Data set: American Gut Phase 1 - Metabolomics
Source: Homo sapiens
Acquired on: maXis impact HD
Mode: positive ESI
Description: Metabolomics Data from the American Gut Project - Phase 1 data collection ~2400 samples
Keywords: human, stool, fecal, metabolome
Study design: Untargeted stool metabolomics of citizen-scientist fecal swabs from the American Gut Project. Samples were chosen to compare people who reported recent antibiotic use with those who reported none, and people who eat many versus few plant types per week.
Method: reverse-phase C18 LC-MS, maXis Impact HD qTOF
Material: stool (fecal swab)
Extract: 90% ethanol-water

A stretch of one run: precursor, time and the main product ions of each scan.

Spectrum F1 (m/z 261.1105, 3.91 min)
++++ above 50% of base peak:
261.109
++ 5-20%:
133.018; 192.089; 230.079
+ below 5%:
254.875

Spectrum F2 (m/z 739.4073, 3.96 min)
++++ above 50% of base peak:
739.412
++ 5-20%:
102.066; 161.132; 215.125; 216.142; 316.684; 331.118; 421.999; 428.658; 446.317; 515.209; 551.286; 609.061; 643.310; 677.916; 689.794; 720.344; 735.451; 736.435; 737.313
+ below 5%:
175.109; 675.664

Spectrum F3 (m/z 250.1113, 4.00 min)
++++ above 50% of base peak:
182.049; 250.110
++ 5-20%:
134.053; 165.017; 183.054; 203.186; 219.111; 223.951
+ below 5%:
121.100; 167.014; 177.987; 193.096; 194.042; 198.056; 207.095

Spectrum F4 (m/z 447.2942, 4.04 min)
++++ above 50% of base peak:
447.292
+++ 20-50%:
428.314
++ 5-20%:
128.070; 429.321
+ below 5%:
149.024; 161.130; 163.073; 173.115; 179.084; 193.051; 207.140; 237.070; 247.173; 275.024; 317.173; 339.681; 413.272; 425.187; 428.218; 430.330; 445.166; 445.250

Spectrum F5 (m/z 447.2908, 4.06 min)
++++ above 50% of base peak:
447.292
+++ 20-50%:
428.310
++ 5-20%:
261.160; 287.102; 403.143; 427.241; 427.742; 429.322; 430.333; 432.335; 444.729
+ below 5%:
118.080; 120.093; 121.074; 122.073; 185.132; 241.109; 268.132; 345.187; 367.125; 405.112; 431.868

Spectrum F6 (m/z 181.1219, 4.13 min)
++++ above 50% of base peak:
181.122
++ 5-20%:
84.083; 91.054; 105.034; 109.103; 121.064; 125.095; 130.074; 133.129; 134.077; 135.111; 149.984; 152.109; 163.114; 166.102; 167.060

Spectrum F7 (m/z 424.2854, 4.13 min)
++++ above 50% of base peak:
424.287
++ 5-20%:
83.052; 121.100; 130.092; 155.081; 192.062; 197.151; 218.106; 253.189; 273.125; 286.183; 323.234; 338.782; 341.249; 345.187; 351.231; 367.173; 369.239; 387.255; 406.257; 406.286; 422.313

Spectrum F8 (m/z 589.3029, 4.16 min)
++++ above 50% of base peak:
346.194; 464.225; 465.227; 466.227; 589.294
+++ 20-50%:
348.206; 406.207
++ 5-20%:
124.078; 133.088; 222.928; 273.123; 291.266; 333.167; 347.194; 386.092; 392.201; 394.218; 467.259; 479.239; 558.020; 586.049; 587.198

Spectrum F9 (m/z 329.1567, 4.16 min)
++++ above 50% of base peak:
329.158
++ 5-20%:
83.087; 91.052; 105.032; 128.066; 133.102; 147.083; 157.015; 159.077; 174.077; 193.036; 199.044; 245.156; 260.114; 267.158; 269.108; 275.091; 277.208; 281.068; 292.977; 294.245; 326.959

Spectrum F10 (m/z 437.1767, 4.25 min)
++++ above 50% of base peak:
437.181
++ 5-20%:
131.083; 134.064; 137.096; 140.070; 142.076; 154.053; 170.107; 175.110; 222.121; 235.133; 239.152; 239.183; 241.151; 255.150; 262.081; 316.194; 365.287; 377.155; 403.389; 434.473; 435.280

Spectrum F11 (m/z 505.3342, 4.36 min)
++++ above 50% of base peak:
505.336
+ below 5%:
91.054; 115.073; 117.100; 118.090; 131.089; 135.083; 137.095; 147.021; 151.010; 172.117; 181.125; 205.076; 217.167; 230.098; 413.144; 414.398; 458.747; 461.139; 481.269; 487.327; 488.332

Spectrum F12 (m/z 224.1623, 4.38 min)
++++ above 50% of base peak:
224.164
++ 5-20%:
75.043; 83.048; 84.956; 100.073; 121.068; 133.102; 149.131; 169.056; 178.934; 178.960; 193.049; 200.970; 201.058; 206.196; 207.029; 207.137; 211.005; 211.212

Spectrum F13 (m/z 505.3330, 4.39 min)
++++ above 50% of base peak:
505.333
+ below 5%:
125.098; 159.122; 178.118; 187.134; 223.169; 224.085; 233.080; 252.065; 257.149; 259.162; 262.139; 281.156; 288.146; 353.241; 371.198; 417.181; 465.239; 470.264; 482.824; 488.330; 503.311

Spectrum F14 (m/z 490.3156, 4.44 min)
++++ above 50% of base peak:
490.321
+++ 20-50%:
120.066; 325.254
++ 5-20%:
85.068; 95.882; 105.073; 114.087; 132.061; 145.102; 178.130; 211.154; 246.108; 281.184; 312.680; 326.260; 340.106; 353.242; 374.084; 408.239; 469.254; 473.305; 474.338

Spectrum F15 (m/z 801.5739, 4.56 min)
++++ above 50% of base peak:
410.266; 412.283
+++ 20-50%:
413.287
++ 5-20%:
411.271; 799.562; 801.578
+ below 5%:
414.289

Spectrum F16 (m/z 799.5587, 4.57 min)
++++ above 50% of base peak:
410.266
+++ 20-50%:
411.268; 412.282
++ 5-20%:
413.285; 799.555
+ below 5%:
414.291; 797.537

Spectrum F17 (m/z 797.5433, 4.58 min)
++++ above 50% of base peak:
410.267
+++ 20-50%:
411.270; 412.280
++ 5-20%:
797.544
+ below 5%:
413.285

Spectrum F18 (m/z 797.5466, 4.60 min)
++++ above 50% of base peak:
410.266
+++ 20-50%:
411.270
++ 5-20%:
412.282; 797.542
+ below 5%:
413.284

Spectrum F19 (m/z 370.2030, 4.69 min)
++++ above 50% of base peak:
370.206
++ 5-20%:
95.086; 97.010; 123.028; 131.015; 132.011; 133.099; 141.070; 142.075; 145.099; 147.114; 175.160; 178.129; 197.145; 198.058; 215.026; 243.178; 264.179; 310.182; 324.198; 354.221; 354.250

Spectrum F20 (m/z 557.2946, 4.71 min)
++++ above 50% of base peak:
557.295
++ 5-20%:
117.091; 131.068; 137.098; 142.030; 173.123; 175.135; 188.107; 190.180; 233.171; 541.404; 554.345
+ below 5%:
128.070; 148.079; 149.071; 237.185; 279.134; 357.281; 393.729; 539.294; 539.334; 542.390

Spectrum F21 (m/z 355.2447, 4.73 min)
++++ above 50% of base peak:
355.248
++ 5-20%:
130.078; 150.085; 211.152; 222.169; 327.102
+ below 5%:
95.087; 99.080; 114.108; 131.973; 152.025; 163.074; 177.006; 177.130; 205.105; 231.213; 241.184; 245.074; 254.188; 255.074; 311.056; 316.019

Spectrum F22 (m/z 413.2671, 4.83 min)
++++ above 50% of base peak:
413.267
++ 5-20%:
161.139; 273.227; 411.249; 411.314
+ below 5%:
96.015; 145.102; 147.080; 151.114; 173.154; 216.176; 271.079; 287.172; 299.131; 338.076; 351.170; 357.188; 377.250; 394.253; 408.335; 411.187; 411.219

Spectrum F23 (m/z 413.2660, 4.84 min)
++++ above 50% of base peak:
413.266
++ 5-20%:
411.308
+ below 5%:
86.095; 113.095; 135.117; 187.105; 195.134; 201.057; 205.021; 250.130; 288.221; 291.159; 335.131; 346.052; 347.194; 365.056; 366.037; 377.282; 393.145; 395.289; 409.498; 411.205

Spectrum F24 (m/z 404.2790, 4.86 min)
++++ above 50% of base peak:
322.252; 350.246; 368.257; 386.266; 404.281
+++ 20-50%:
145.101; 323.259; 340.262; 342.279; 351.254; 369.260
++ 5-20%:
93.068; 119.084; 133.099; 161.128; 171.121; 228.172; 272.201; 308.239; 309.224; 332.234; 333.224

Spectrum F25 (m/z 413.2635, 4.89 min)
++++ above 50% of base peak:
413.270
++ 5-20%:
107.089; 123.080; 131.086; 149.129; 209.134; 229.133; 233.156; 235.206; 249.065; 271.172; 286.117; 317.241; 349.117; 387.160; 396.309; 410.307; 411.201; 411.313
+ below 5%:
199.989; 236.933; 304.032

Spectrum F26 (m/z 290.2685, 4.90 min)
++++ above 50% of base peak:
290.270
+++ 20-50%:
242.249
++ 5-20%:
243.252; 288.254
+ below 5%:
97.102; 121.076; 121.100; 138.060; 154.136; 157.102; 172.073; 187.144; 194.996; 195.028; 216.189; 229.119; 241.082; 243.017; 251.119; 255.091; 271.912; 288.290

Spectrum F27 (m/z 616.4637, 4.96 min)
++++ above 50% of base peak:
117.090; 243.939; 245.936; 246.919; 289.941; 393.965; 475.992; 540.004; 616.464
+++ 20-50%:
175.131; 212.918; 248.917; 267.945; 271.931; 287.948; 307.959; 309.949; 331.953; 353.956; 413.979; 477.993; 558.014

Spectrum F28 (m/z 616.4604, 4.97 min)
++++ above 50% of base peak:
245.938; 290.930; 393.970; 616.466
+++ 20-50%:
117.089; 229.917; 243.942; 247.932; 248.914; 252.929; 267.936; 269.931; 287.946; 311.950; 329.958; 351.959; 413.977; 455.993; 475.996; 540.000; 558.027; 599.443

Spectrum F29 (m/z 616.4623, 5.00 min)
++++ above 50% of base peak:
245.936; 540.003; 616.469
+++ 20-50%:
117.089; 229.922; 232.920; 246.919; 247.937; 267.943; 287.946; 288.928; 289.941; 291.938; 309.952; 329.959; 351.958; 373.967; 393.967; 455.986; 475.995; 477.994; 558.015

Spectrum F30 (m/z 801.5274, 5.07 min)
++++ above 50% of base peak:
411.250; 413.266
+++ 20-50%:
412.254; 414.269
++ 5-20%:
309.257; 355.263; 373.273; 391.284; 392.288; 408.310; 801.529
+ below 5%:
310.260; 374.278; 407.298; 409.313; 415.274; 431.276; 799.517
